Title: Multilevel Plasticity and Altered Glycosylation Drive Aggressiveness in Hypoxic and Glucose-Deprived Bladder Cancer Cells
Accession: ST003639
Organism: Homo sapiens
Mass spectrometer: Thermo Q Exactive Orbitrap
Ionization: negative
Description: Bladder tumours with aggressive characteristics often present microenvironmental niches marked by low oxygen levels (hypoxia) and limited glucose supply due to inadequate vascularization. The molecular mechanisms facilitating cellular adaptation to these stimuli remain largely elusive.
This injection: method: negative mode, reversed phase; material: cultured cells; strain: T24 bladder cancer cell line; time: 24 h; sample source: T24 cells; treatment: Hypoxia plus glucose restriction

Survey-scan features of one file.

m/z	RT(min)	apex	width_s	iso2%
385.846	1.90	1.1e5	22	-
437.815	1.90	1.1e5	33	-
311.834	1.90	9.2e4	28	-
336.881	1.90	9.1e4	17	-
257.914	1.90	8.8e4	34	-
195.888	1.90	8.4e4	37	-
267.922	1.90	8.1e4	24	-
308.899	1.90	7.8e4	26	-
218.964	1.90	7.5e4	28	-
330.808	1.90	7.5e4	24	-
268.920	1.90	7.1e4	9	-
370.839	1.90	6.2e4	11	-
270.913	1.90	5.5e4	9	-
242.908	1.90	5.3e4	9	-
115.920	1.90	5.1e4	11	-
266.886	1.92	8.7e4	34	-
176.952	1.92	7.3e4	21	-
434.869	1.92	7.0e4	21	-
247.873	1.92	6.8e4	22	-
358.974	1.92	6.1e4	18	-
205.916	1.92	6.0e4	26	-
175.873	1.92	5.7e4	14	-
299.883	1.94	9.3e4	26	-
242.917	1.94	9.1e4	35	-
284.919	1.94	8.2e4	24	-
192.933	1.94	8.1e4	34	-
465.822	1.94	7.9e4	22	-
269.937	1.94	7.9e4	20	-
196.921	1.94	7.6e4	17	-
212.916	1.94	7.3e4	12	-
396.839	1.94	6.2e4	17	-
100.953	1.94	6.2e4	21	-
134.046	1.97	2.2e5	7	-
784.153	1.97	1.1e5	7	-
296.011	1.99	5.4e5	4	-
306.015	1.99	4.9e5	4	-
183.003	1.99	4.8e5	5	-
344.953	1.99	4.2e5	5	-
113.024	1.99	1.3e5	144	-
226.862	1.99	9.2e4	148	-
144.909	1.99	8.7e4	58	-
208.098	1.99	6.4e4	22	-
283.011	2.01	5.7e5	5	-
317.963	2.01	5.2e5	7	-
294.022	2.01	4.9e5	5	-
473.922	2.01	4.4e5	7	-
341.969	2.01	4.2e5	5	-
362.951	2.01	4.0e5	5	-
344.982	2.01	3.9e5	7	-
381.996	2.01	3.8e5	5	-
257.989	2.01	3.7e5	5	-
388.962	2.01	3.6e5	5	-
314.961	2.01	3.2e5	5	-
250.047	2.01	3.2e5	5	-
319.960	2.01	3.1e5	7	-
314.012	2.01	3.1e5	5	-
411.952	2.01	3.1e5	7	-
281.995	2.01	2.4e5	5	-
460.891	2.01	2.2e5	5	-
395.979	2.01	2.2e5	7	-
349.919	2.01	2.0e5	5	-
395.935	2.01	1.8e5	7	-
332.938	2.01	1.7e5	5	-
457.950	2.01	1.7e5	7	-
477.944	2.01	1.3e5	5	-
301.986	2.01	1.1e5	5	-
256.839	2.01	9.3e4	215	-
134.987	2.03	4.9e5	195	-
233.025	2.03	4.9e5	4	-
244.976	2.03	4.2e5	4	-
106.992	2.03	3.6e5	207	-
229.003	2.03	3.5e5	4	-
259.131	2.03	3.4e5	8	-
218.971	2.03	1.9e5	54	-
296.949	2.03	1.4e5	96	-
463.894	2.03	1.4e5	5	-
475.919	2.03	1.2e5	7	-
187.061	2.03	9.4e4	17	-
246.966	2.05	2.2e5	33	-
113.988	2.05	8.1e4	71	-
194.990	2.07	1.3e5	121	-
162.982	2.07	8.6e4	56	-
264.883	2.07	7.3e4	34	-
375.845	2.10	7.8e4	26	-
205.916	2.10	6.8e4	20	-
306.774	2.10	6.6e4	10	-
174.963	2.12	7.0e4	14	-
340.119	2.14	3.9e5	4	-
211.908	2.14	1.4e5	95	-
152.903	2.14	1.0e5	20	-
152.894	2.14	8.0e4	46	-
299.883	2.14	7.8e4	32	-
257.913	2.14	7.0e4	26	-
219.176	2.14	5.8e4	5	-
226.918	2.16	2.0e5	233	-
189.077	2.16	1.3e5	9	-
243.918	2.16	6.6e4	14	-
224.951	2.16	5.4e4	9	-
190.054	2.18	5.5e5	5	-
335.892	2.18	8.1e4	22	-
218.931	2.21	6.0e4	13	-
281.856	2.23	1.1e5	148	-
256.894	2.23	8.2e4	41	-
311.834	2.23	7.7e4	41	-
190.935	2.23	7.3e4	16	-
359.872	2.23	5.6e4	13	-
367.836	2.25	5.6e4	17	-
518.833	2.25	5.3e4	9	-
437.815	2.27	8.5e4	47	-
201.077	2.29	8.9e4	36	-
213.876	2.29	7.7e4	28	-
222.851	2.29	7.4e4	32	-
127.039	2.29	7.1e4	14	-
316.816	2.29	6.9e4	11	-
310.932	2.29	5.7e4	12	-
324.847	2.32	1.6e5	237	-
243.034	2.32	1.3e5	12	-
294.880	2.32	6.3e4	17	-
289.073	2.34	4.3e5	5	-
103.039	2.34	1.6e5	17	-
246.927	2.34	6.8e4	29	-
174.962	2.36	9.3e4	135	-
165.055	2.36	7.3e4	7	-
226.913	2.36	6.7e4	26	-
165.040	2.36	6.4e4	9	-
222.900	2.38	6.0e4	25	-
315.805	2.38	5.9e4	20	-
187.854	2.38	5.8e4	16	-
159.982	2.38	5.5e4	12	-
137.024	2.40	1.8e5	38	-
178.969	2.40	1.4e5	34	-
310.951	2.40	1.1e5	13	-
217.099	2.40	7.8e4	22	-
372.989	2.40	5.4e4	13	-
203.093	2.43	1.3e5	15	-
157.050	2.43	1.0e5	21	-
101.924	2.43	7.9e4	32	-
195.888	2.43	7.8e4	32	-
310.903	2.43	6.9e4	17	-
324.792	2.43	6.1e4	17	-
329.846	2.45	7.4e4	29	-
75.008	2.45	7.1e4	17	-
534.806	2.47	6.4e4	20	-
252.997	2.49	7.8e4	49	-
288.811	2.49	5.6e4	9	-
143.071	2.51	3.8e5	50	-
378.847	2.51	6.5e4	32	-
236.044	2.54	1.4e5	5	-
217.878	2.54	7.6e4	8	-
309.868	2.54	7.5e4	12	-
124.885	2.54	6.9e4	14	-
123.008	2.54	5.9e4	25	-
84.990	2.56	1.5e5	32	-
214.891	2.56	1.2e5	29	-
316.816	2.56	6.8e4	11	-
338.919	2.56	6.2e4	24	-
242.876	2.58	1.1e5	173	-
270.913	2.58	7.0e4	21	-
289.003	2.58	6.3e4	20	-
210.950	2.60	5.7e5	227	-
354.977	2.60	5.1e5	7	-
343.026	2.60	2.8e5	5	-
339.005	2.60	2.7e5	7	-
185.082	2.60	2.1e5	14	-
315.031	2.60	2.0e5	7	-
277.034	2.60	1.7e5	5	-
361.939	2.60	1.4e5	7	-
371.967	2.60	1.1e5	5	-
213.964	2.60	9.7e4	13	-
167.038	2.60	8.5e4	13	-
215.093	2.60	8.3e4	42	-
324.880	2.60	8.1e4	60	-
225.081	2.60	8.0e4	5	-
518.834	2.60	7.1e4	16	-
222.864	2.60	6.5e4	24	-
412.839	2.60	6.0e4	9	-
150.915	2.60	5.9e4	22	-
307.938	2.60	5.8e4	16	-
376.852	2.62	7.4e4	14	-
220.897	2.62	6.4e4	13	-
248.913	2.62	6.2e4	11	-
117.018	2.62	5.8e4	12	-
290.805	2.64	7.7e4	39	-
305.911	2.64	6.9e4	35	-
253.076	2.67	2.6e5	8	-
189.865	2.67	1.1e5	145	-
205.108	2.67	8.0e4	9	-
268.875	2.67	7.7e4	77	-
230.997	2.67	6.7e4	10	-
367.847	2.67	6.3e4	5	-
236.969	2.69	1.5e5	185	-
115.076	2.69	9.7e4	76	-
224.951	2.69	7.5e4	16	-
80.974	2.69	7.0e4	58	-
313.080	2.69	6.0e4	14	-
273.008	2.71	2.2e5	5	-
257.035	2.71	1.5e5	5	-
152.986	2.71	1.1e5	212	-
372.990	2.71	6.8e4	17	-
174.949	2.71	6.8e4	26	-
